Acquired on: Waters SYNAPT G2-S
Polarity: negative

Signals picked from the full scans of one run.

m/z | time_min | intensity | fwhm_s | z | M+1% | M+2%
480.277 | 7.89 | 6.7e2 | 51 | - | - | -
361.166 | 7.89 | 5.9e2 | 20 | - | - | -
602.226 | 7.89 | 2.1e2 | 36 | - | - | -
148.901 | 7.89 | 2.1e2 | 33 | - | - | -
266.151 | 7.95 | 5.1e2 | 112 | - | - | -
358.843 | 7.95 | 2.5e2 | 33 | - | - | -
330.901 | 7.95 | 2.1e2 | 15 | - | - | -
323.189 | 8.03 | 5.2e2 | 20 | - | - | -
260.916 | 8.03 | 3.6e2 | 109 | - | - | -
250.841 | 8.03 | 2.5e2 | 104 | - | - | -
213.015 | 8.03 | 2.1e2 | 16 | - | - | -
248.078 | 8.03 | 1.9e2 | 68 | - | - | -
240.910 | 8.09 | 3.0e2 | 119 | - | - | -
166.910 | 8.09 | 2.8e2 | 33 | - | - | -
187.942 | 8.09 | 2.7e2 | 100 | - | - | -
281.622 | 8.09 | 2.5e2 | 43 | - | - | -
174.864 | 8.22 | 3.7e2 | 84 | - | - | -
398.867 | 8.22 | 1.7e2 | 56 | - | - | -
212.003 | 8.22 | 1.5e2 | 28 | - | - | -
295.136 | 8.28 | 4.1e2 | 23 | - | - | -
411.239 | 8.28 | 3.9e2 | 31 | - | - | -
426.831 | 8.28 | 2.1e2 | 40 | - | - | -
529.303 | 8.36 | 7.1e2 | 16 | - | - | -
437.219 | 8.36 | 6.9e2 | 48 | - | - | -
102.949 | 8.36 | 4.2e2 | 89 | - | - | -
381.231 | 8.36 | 2.5e2 | 48 | - | - | -
269.132 | 8.36 | 2.4e2 | 16 | - | - | -
354.828 | 8.36 | 1.9e2 | 53 | - | - | -
191.020 | 8.42 | 2.1e2 | 28 | - | - | -
176.860 | 8.50 | 2.0e2 | 41 | - | - | -
192.911 | 8.50 | 1.8e2 | 44 | - | - | -
269.212 | 8.55 | 5.8e2 | 31 | - | - | -
395.247 | 8.55 | 3.7e2 | 28 | - | - | -
327.192 | 8.55 | 2.6e2 | 28 | - | - | -
267.144 | 8.55 | 2.3e2 | 28 | - | - | -
275.885 | 8.55 | 1.4e2 | 41 | - | - | -
251.133 | 8.61 | 7.7e2 | 20 | - | - | -
146.939 | 8.61 | 6.2e2 | 76 | - | - | -
233.155 | 8.61 | 4.2e2 | 25 | - | - | -
349.204 | 8.69 | 5.0e2 | 20 | - | - | -
473.283 | 8.69 | 4.3e2 | 28 | - | - | -
271.227 | 8.75 | 8.5e2 | 43 | - | - | -
343.249 | 8.75 | 8.5e2 | 33 | - | - | -
328.903 | 8.75 | 5.9e2 | 97 | - | - | -
279.162 | 8.75 | 3.0e2 | 48 | - | - | -
546.832 | 8.75 | 2.4e2 | 40 | - | - | -
309.173 | 8.88 | 6.4e2 | 71 | - | - | -
289.615 | 8.88 | 4.1e2 | 35 | - | - | -
330.898 | 8.88 | 2.9e2 | 56 | - | - | -
396.890 | 8.96 | 6.7e2 | 48 | - | - | -
290.856 | 8.96 | 2.3e2 | 40 | - | - | -
684.814 | 8.96 | 2.0e2 | 36 | - | - | -
532.866 | 9.02 | 1.8e2 | 28 | - | - | -
231.929 | 9.02 | 1.7e2 | 20 | - | - | -
264.160 | 9.08 | 8.3e2 | 15 | - | - | -
398.885 | 9.08 | 3.3e2 | 61 | - | - | -
330.900 | 9.16 | 2.8e2 | 52 | - | - | -
618.802 | 9.16 | 2.1e2 | 25 | - | - | -
768.769 | 9.16 | 1.7e2 | 15 | - | - | -
435.204 | 9.22 | 5.1e2 | 16 | - | - | -
183.014 | 9.22 | 3.2e2 | 28 | - | - | -
194.924 | 9.22 | 3.0e2 | 56 | - | - | -
822.695 | 9.30 | 2.9e2 | 33 | - | - | -
196.024 | 9.30 | 2.8e2 | 52 | - | - | -
464.878 | 9.30 | 2.4e2 | 93 | - | - | -
172.958 | 9.30 | 2.2e2 | 20 | - | - | -
181.073 | 9.30 | 1.7e2 | 32 | - | - | -
377.272 | 9.35 | 7.9e2 | 60 | - | - | -
231.932 | 9.35 | 2.5e2 | 40 | - | - | -
365.229 | 9.35 | 2.1e2 | 25 | - | - | -
752.799 | 9.35 | 2.0e2 | 49 | - | - | -
187.007 | 9.43 | 7.1e2 | 68 | - | - | -
294.831 | 9.43 | 6.6e2 | 60 | - | - | -
656.883 | 9.43 | 5.0e2 | 113 | - | - | -
407.186 | 9.43 | 4.6e2 | 65 | - | - | -
100.926 | 9.43 | 4.2e2 | 60 | - | - | -
772.713 | 9.43 | 3.7e2 | 45 | - | - | -
682.810 | 9.43 | 3.1e2 | 57 | - | - | -
343.872 | 9.43 | 3.1e2 | 85 | - | - | -
176.895 | 9.43 | 3.1e2 | 121 | - | - | -
598.852 | 9.43 | 3.0e2 | 48 | - | - | -
384.771 | 9.43 | 2.8e2 | 41 | - | - | -
798.804 | 9.43 | 2.5e2 | 40 | - | - | -
477.196 | 9.43 | 2.5e2 | 40 | - | - | -
616.824 | 9.43 | 2.4e2 | 60 | - | - | -
530.863 | 9.43 | 2.4e2 | 48 | - | - | -
159.892 | 9.43 | 2.2e2 | 48 | - | - | -
190.928 | 9.49 | 7.9e2 | 73 | - | - | -
264.856 | 9.49 | 6.2e2 | 60 | - | - | -
199.851 | 9.49 | 6.1e2 | 52 | - | - | -
258.916 | 9.49 | 6.0e2 | 68 | - | - | -
154.947 | 9.49 | 5.0e2 | 52 | - | - | -
195.906 | 9.49 | 4.6e2 | 85 | - | - | -
177.903 | 9.49 | 4.6e2 | 68 | - | - | -
275.885 | 9.49 | 4.5e2 | 48 | - | - | -
432.196 | 9.49 | 4.3e2 | 41 | - | - | -
272.883 | 9.49 | 4.1e2 | 69 | - | - | -
730.814 | 9.49 | 3.8e2 | 48 | - | - | -
578.867 | 9.49 | 3.4e2 | 32 | - | - | -
462.879 | 9.49 | 3.2e2 | 33 | - | - | -
682.805 | 9.49 | 3.0e2 | 40 | - | - | -
316.781 | 9.49 | 2.8e2 | 25 | - | - | -
402.910 | 9.49 | 2.8e2 | 48 | - | - | -
187.942 | 9.49 | 2.6e2 | 45 | - | - | -
726.716 | 9.49 | 2.5e2 | 40 | - | - | -
700.780 | 9.49 | 2.4e2 | 48 | - | - | -
840.706 | 9.49 | 2.4e2 | 48 | - | - | -
552.778 | 9.49 | 2.4e2 | 48 | - | - | -
165.978 | 9.49 | 2.2e2 | 61 | - | - | -
436.785 | 9.49 | 2.2e2 | 24 | - | - | -
372.807 | 9.49 | 2.2e2 | 45 | - | - | -
494.820 | 9.55 | 7.8e2 | 48 | 1 | 37 | -
118.927 | 9.55 | 7.7e2 | 88 | - | - | -
374.905 | 9.55 | 6.7e2 | 61 | - | - | -
300.811 | 9.55 | 4.5e2 | 24 | - | - | -
184.916 | 9.55 | 4.4e2 | 68 | - | - | -
196.905 | 9.55 | 3.8e2 | 60 | - | - | -
510.881 | 9.55 | 3.6e2 | 57 | - | - | -
704.719 | 9.55 | 3.5e2 | 48 | - | - | -
748.789 | 9.55 | 3.4e2 | 41 | - | - | -
146.923 | 9.55 | 3.4e2 | 172 | - | - | -
338.760 | 9.55 | 3.4e2 | 35 | - | - | -
400.832 | 9.55 | 3.3e2 | 53 | - | - | -
816.688 | 9.55 | 3.2e2 | 57 | - | - | -
818.784 | 9.55 | 2.9e2 | 53 | - | - | -
353.199 | 9.55 | 2.7e2 | 89 | - | - | -
714.756 | 9.63 | 7.7e2 | 43 | - | - | -
374.812 | 9.63 | 6.1e2 | 45 | - | - | -
578.782 | 9.63 | 5.9e2 | 65 | - | - | -
766.765 | 9.63 | 5.6e2 | 60 | - | - | -
834.754 | 9.63 | 5.0e2 | 33 | - | - | -
612.817 | 9.63 | 4.1e2 | 20 | - | - | -
814.686 | 9.63 | 3.8e2 | 45 | - | - | -
800.715 | 9.63 | 3.7e2 | 44 | - | - | -
798.708 | 9.63 | 3.2e2 | 32 | - | - | -
832.758 | 9.63 | 2.7e2 | 28 | - | - | -
138.020 | 9.63 | 2.6e2 | 57 | - | - | -
750.790 | 9.63 | 2.6e2 | 40 | - | - | -
824.655 | 9.63 | 2.5e2 | 33 | - | - | -
207.898 | 9.63 | 2.2e2 | 41 | - | - | -
758.820 | 9.63 | 2.2e2 | 112 | - | - | -
792.857 | 9.63 | 2.2e2 | 53 | - | - | -
724.709 | 9.63 | 2.1e2 | 28 | - | - | -
304.828 | 9.63 | 2.0e2 | 37 | - | - | -
491.359 | 9.63 | 1.8e2 | 17 | - | - | -
250.965 | 9.63 | 1.7e2 | 28 | - | - | -
478.847 | 9.69 | 8.1e2 | 37 | - | - | -
782.741 | 9.69 | 7.1e2 | 60 | - | - | -
290.859 | 9.69 | 6.7e2 | 48 | - | - | -
442.893 | 9.69 | 6.3e2 | 56 | - | - | -
442.804 | 9.69 | 6.1e2 | 45 | - | - | -
698.782 | 9.69 | 6.1e2 | 45 | - | - | -
510.793 | 9.69 | 6.1e2 | 61 | - | - | -
766.775 | 9.69 | 5.6e2 | 21 | - | - | -
678.805 | 9.69 | 3.9e2 | 20 | - | - | -
332.847 | 9.69 | 3.2e2 | 37 | - | - | -
309.152 | 9.69 | 3.0e2 | 40 | - | - | -
752.733 | 9.69 | 2.6e2 | 76 | - | - | -
816.718 | 9.69 | 2.5e2 | 44 | - | - | -
520.744 | 9.69 | 2.3e2 | 20 | - | - | -
648.775 | 9.69 | 2.0e2 | 25 | - | - | -
838.684 | 9.69 | 1.8e2 | 45 | - | - | -
160.936 | 9.69 | 1.8e2 | 28 | - | - | -
772.795 | 9.77 | 6.3e2 | 40 | - | - | -
630.791 | 9.77 | 5.2e2 | 49 | - | - | -
546.834 | 9.77 | 4.7e2 | 61 | - | - | -
808.832 | 9.77 | 4.2e2 | 72 | - | - | -
416.804 | 9.77 | 3.9e2 | 61 | - | - | -
101.941 | 9.77 | 3.8e2 | 45 | - | - | -
452.757 | 9.77 | 3.7e2 | 45 | - | - | -
724.870 | 9.77 | 3.5e2 | 52 | - | - | -
756.740 | 9.77 | 3.5e2 | 35 | - | - | -
782.753 | 9.77 | 3.1e2 | 28 | - | - | -
832.738 | 9.77 | 2.6e2 | 23 | - | - | -
284.841 | 9.77 | 2.5e2 | 52 | - | - | -
453.927 | 9.77 | 2.5e2 | 56 | - | - | -
484.789 | 9.77 | 2.4e2 | 17 | - | - | -
768.770 | 9.77 | 2.4e2 | 41 | - | - | -
202.857 | 9.77 | 2.3e2 | 63 | - | - | -
318.952 | 9.77 | 1.9e2 | 32 | - | - | -
562.807 | 9.83 | 7.9e2 | 48 | - | - | -
730.731 | 9.83 | 5.0e2 | 65 | - | - | -
710.745 | 9.83 | 4.1e2 | 48 | - | - | -
614.822 | 9.83 | 3.9e2 | 85 | - | - | -
134.062 | 9.83 | 3.7e2 | 33 | - | - | -
780.739 | 9.83 | 3.2e2 | 32 | - | - | -
322.796 | 9.83 | 3.0e2 | 81 | - | - | -
300.814 | 9.83 | 3.0e2 | 28 | - | - | -
720.697 | 9.83 | 2.4e2 | 28 | - | - | -
580.865 | 9.83 | 2.0e2 | 36 | - | - | -
426.832 | 9.91 | 8.2e2 | 52 | - | - | -
312.835 | 9.91 | 7.4e2 | 52 | - | - | -
578.776 | 9.91 | 6.1e2 | 23 | - | - | -
239.836 | 9.91 | 5.8e2 | 48 | - | - | -
714.749 | 9.91 | 5.1e2 | 40 | - | - | -
696.769 | 9.91 | 4.2e2 | 36 | - | - | -
470.894 | 9.91 | 4.1e2 | 25 | - | - | -
778.733 | 9.91 | 4.1e2 | 40 | - | - | -
198.866 | 9.91 | 3.4e2 | 33 | - | - | -
788.682 | 9.91 | 3.2e2 | 68 | - | - | -
